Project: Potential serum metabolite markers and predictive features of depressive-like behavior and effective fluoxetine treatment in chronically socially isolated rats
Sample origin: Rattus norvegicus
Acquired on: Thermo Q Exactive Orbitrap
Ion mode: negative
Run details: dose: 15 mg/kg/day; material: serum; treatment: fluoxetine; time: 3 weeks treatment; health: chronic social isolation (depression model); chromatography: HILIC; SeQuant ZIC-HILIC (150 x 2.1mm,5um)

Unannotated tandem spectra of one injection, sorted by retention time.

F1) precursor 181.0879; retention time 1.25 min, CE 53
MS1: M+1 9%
# Product m/z|RelativeIntensity
181.088|0.24
137.098|1.00
69.035|0.06

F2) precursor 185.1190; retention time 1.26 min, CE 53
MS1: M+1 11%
# Product m/z|RelativeIntensity
172.054|0.41
147.046|0.54
143.051|0.69
59.014|1.00
52.032|0.29

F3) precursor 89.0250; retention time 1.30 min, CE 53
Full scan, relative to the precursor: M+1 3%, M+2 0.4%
# Product m/z|RelativeIntensity
89.025|1.00
76.006|0.02
74.153|0.02
71.014|0.04
50.384|0.02

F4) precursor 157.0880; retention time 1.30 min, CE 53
# Product m/z|RelativeIntensity
124.965|0.18
91.977|0.32
91.972|0.24
63.904|0.20
59.014|1.00

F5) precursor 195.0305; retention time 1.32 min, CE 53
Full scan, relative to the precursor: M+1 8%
# Product m/z|RelativeIntensity
151.041|1.00
98.924|0.34
91.020|0.44
87.091|0.37
55.966|0.34
55.902|0.35

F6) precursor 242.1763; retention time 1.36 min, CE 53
# Product m/z|RelativeIntensity
162.027|1.00
161.023|0.10
142.020|0.06
122.014|0.18
74.012|0.06

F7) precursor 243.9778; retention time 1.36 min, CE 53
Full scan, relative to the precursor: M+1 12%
# Product m/z|RelativeIntensity
243.978|0.26
240.727|0.14
225.043|0.13
224.827|0.13
162.027|1.00
122.014|0.21
119.106|0.12
67.886|0.12

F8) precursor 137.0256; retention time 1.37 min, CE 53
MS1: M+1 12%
# Product m/z|RelativeIntensity
137.026|0.16
93.035|1.00
65.040|0.08

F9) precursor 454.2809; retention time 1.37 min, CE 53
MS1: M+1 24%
# Product m/z|RelativeIntensity
129.118|0.21
91.978|0.28
91.972|0.42
61.988|1.00
50.081|0.15

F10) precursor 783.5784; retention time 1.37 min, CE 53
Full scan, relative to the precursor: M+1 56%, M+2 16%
# Product m/z|RelativeIntensity
783.577|0.21
689.800|0.04
391.286|1.00
91.978|0.04
91.973|0.08

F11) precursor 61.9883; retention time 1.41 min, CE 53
# Product m/z|RelativeIntensity
61.988|1.00

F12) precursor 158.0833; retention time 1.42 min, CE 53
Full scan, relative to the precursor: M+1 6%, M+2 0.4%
# Product m/z|RelativeIntensity
158.083|0.17
114.094|0.10
74.025|1.00

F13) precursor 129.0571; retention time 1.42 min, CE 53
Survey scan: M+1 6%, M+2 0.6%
# Product m/z|RelativeIntensity
124.023|0.87
109.359|1.00
77.391|0.87
73.834|0.83
68.091|0.81
59.094|0.83
57.443|0.75
53.376|0.65
52.192|0.78
50.417|0.74

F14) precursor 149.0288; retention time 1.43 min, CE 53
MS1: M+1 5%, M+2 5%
# Product m/z|RelativeIntensity
149.029|1.00
101.026|0.18
57.034|0.06
56.961|0.04

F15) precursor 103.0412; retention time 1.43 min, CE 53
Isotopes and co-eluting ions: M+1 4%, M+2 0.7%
# Product m/z|RelativeIntensity
86.033|0.04
58.038|1.00
57.034|0.34

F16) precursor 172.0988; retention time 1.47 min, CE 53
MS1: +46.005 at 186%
# Product m/z|RelativeIntensity
155.951|0.97
142.150|0.83
123.085|1.00
118.961|0.96

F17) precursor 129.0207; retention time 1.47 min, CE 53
# Product m/z|RelativeIntensity
129.021|0.51
101.025|0.40
85.030|1.00

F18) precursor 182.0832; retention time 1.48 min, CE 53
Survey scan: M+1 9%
# Product m/z|RelativeIntensity
182.083|1.00
169.442|0.09
138.093|0.25
70.645|0.09
56.739|0.07

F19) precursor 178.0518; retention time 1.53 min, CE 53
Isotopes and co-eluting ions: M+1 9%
# Product m/z|RelativeIntensity
178.052|0.98
134.063|1.00
132.047|0.05

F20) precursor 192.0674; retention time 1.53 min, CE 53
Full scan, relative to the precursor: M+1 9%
# Product m/z|RelativeIntensity
74.025|1.00

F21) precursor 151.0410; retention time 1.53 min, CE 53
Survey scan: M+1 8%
# Product m/z|RelativeIntensity
137.021|1.00
136.018|0.14
124.013|0.07
109.026|0.40
108.023|0.13
96.018|0.34
95.015|0.20
93.031|0.30
92.028|0.11
92.023|0.06

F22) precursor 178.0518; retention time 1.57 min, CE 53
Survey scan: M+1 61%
# Product m/z|RelativeIntensity
135.066|0.26
99.010|0.10
98.992|0.35
91.974|0.08
81.953|0.13
80.966|0.09
79.958|1.00
51.023|0.06

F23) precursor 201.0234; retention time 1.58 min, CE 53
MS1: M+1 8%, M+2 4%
# Product m/z|RelativeIntensity
201.024|0.50
121.067|1.00
106.044|0.27
79.958|0.40

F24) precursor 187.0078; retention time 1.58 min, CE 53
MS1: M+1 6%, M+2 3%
# Product m/z|RelativeIntensity
187.008|0.27
123.047|0.04
115.022|0.13
107.052|1.00
106.044|0.04
79.958|0.23

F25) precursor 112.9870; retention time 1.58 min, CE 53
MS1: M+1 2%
# Product m/z|RelativeIntensity
112.987|0.04
68.996|1.00

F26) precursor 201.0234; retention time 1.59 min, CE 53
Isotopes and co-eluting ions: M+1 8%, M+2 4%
# Product m/z|RelativeIntensity
122.071|1.00
121.067|0.11
107.047|0.26
106.044|0.05
79.958|0.42

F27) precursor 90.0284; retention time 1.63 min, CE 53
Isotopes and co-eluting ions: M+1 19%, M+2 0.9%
# Product m/z|RelativeIntensity
90.029|1.00
88.013|0.02
72.017|0.03

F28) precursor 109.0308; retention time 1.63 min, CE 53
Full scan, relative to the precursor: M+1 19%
# Product m/z|RelativeIntensity
109.031|1.00
76.963|0.08
68.000|0.08

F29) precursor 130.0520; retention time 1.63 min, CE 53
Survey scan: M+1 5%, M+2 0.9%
# Product m/z|RelativeIntensity
130.052|0.19
88.041|0.35
86.062|0.06
74.025|1.00
58.030|0.15

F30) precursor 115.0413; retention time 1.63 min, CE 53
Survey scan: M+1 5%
# Product m/z|RelativeIntensity
115.041|1.00
88.973|0.06
87.046|0.13
77.007|0.06
71.050|0.07

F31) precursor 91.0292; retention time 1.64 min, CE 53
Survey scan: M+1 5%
# Product m/z|RelativeIntensity
91.029|1.00
89.014|0.02
69.573|0.02

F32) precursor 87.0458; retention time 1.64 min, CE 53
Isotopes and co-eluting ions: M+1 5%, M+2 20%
# Product m/z|RelativeIntensity
87.046|1.00
69.035|0.10
60.640|0.01

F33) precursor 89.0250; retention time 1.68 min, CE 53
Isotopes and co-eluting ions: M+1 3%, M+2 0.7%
# Product m/z|RelativeIntensity
89.025|1.00
87.009|0.03
71.014|0.03

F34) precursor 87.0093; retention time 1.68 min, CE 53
# Product m/z|RelativeIntensity
87.009|0.78
69.788|0.12
69.035|1.00
65.648|0.13
51.346|0.14

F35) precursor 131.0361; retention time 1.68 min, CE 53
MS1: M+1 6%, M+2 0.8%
# Product m/z|RelativeIntensity
75.009|0.68
72.993|1.00

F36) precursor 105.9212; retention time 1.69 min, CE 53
# Product m/z|RelativeIntensity
105.921|1.00
82.876|0.01
77.136|0.01
76.231|0.01
75.097|0.01
63.847|0.01

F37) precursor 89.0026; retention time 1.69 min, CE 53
# Product m/z|RelativeIntensity
87.010|0.64
71.014|1.00

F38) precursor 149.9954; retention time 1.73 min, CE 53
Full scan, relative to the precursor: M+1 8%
# Product m/z|RelativeIntensity
147.929|0.98
147.059|1.00
106.006|0.96
53.008|0.67

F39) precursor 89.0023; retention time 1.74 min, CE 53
# Product m/z|RelativeIntensity
87.009|0.63
71.014|1.00

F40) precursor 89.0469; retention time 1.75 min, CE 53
# Product m/z|RelativeIntensity
87.009|0.60
71.014|1.00

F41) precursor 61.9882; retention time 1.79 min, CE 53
# Product m/z|RelativeIntensity
61.988|1.00

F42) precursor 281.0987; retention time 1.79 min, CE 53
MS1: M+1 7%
# Product m/z|RelativeIntensity
195.114|0.21
66.035|0.56
61.991|0.18
61.988|1.00

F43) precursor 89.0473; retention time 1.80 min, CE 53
# Product m/z|RelativeIntensity
87.009|0.67
71.014|1.00

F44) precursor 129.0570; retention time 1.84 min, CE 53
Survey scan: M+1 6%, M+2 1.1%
# Product m/z|RelativeIntensity
129.057|0.33
101.026|0.45
91.976|0.09
85.030|1.00

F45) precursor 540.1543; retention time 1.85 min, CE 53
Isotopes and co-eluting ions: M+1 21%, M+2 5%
# Product m/z|RelativeIntensity
428.423|0.54
321.044|1.00
178.017|0.62
121.031|0.61
119.051|0.86
91.973|0.97
85.958|0.47

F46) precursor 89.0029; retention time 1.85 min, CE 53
# Product m/z|RelativeIntensity
87.009|0.71
71.014|1.00

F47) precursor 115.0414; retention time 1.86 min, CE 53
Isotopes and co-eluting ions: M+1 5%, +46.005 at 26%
# Product m/z|RelativeIntensity
99.927|0.83
80.928|0.25
73.030|0.48
71.050|1.00
59.014|0.58

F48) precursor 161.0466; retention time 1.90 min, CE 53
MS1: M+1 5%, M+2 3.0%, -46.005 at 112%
# Product m/z|RelativeIntensity
99.046|0.09
87.009|1.00
72.826|0.04
61.215|0.04

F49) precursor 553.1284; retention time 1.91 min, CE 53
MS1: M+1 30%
# Product m/z|RelativeIntensity
412.681|0.38
321.042|0.50
267.322|0.36
121.031|1.00
119.052|0.89
91.975|0.80
79.958|0.43
59.934|0.32

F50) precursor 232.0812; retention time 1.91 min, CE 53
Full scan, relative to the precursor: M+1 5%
# Product m/z|RelativeIntensity
232.082|0.06
152.045|0.09
147.065|0.05
75.028|0.20
74.025|1.00

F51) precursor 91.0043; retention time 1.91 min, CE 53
# Product m/z|RelativeIntensity
77.892|1.00
76.072|0.91
57.994|0.90
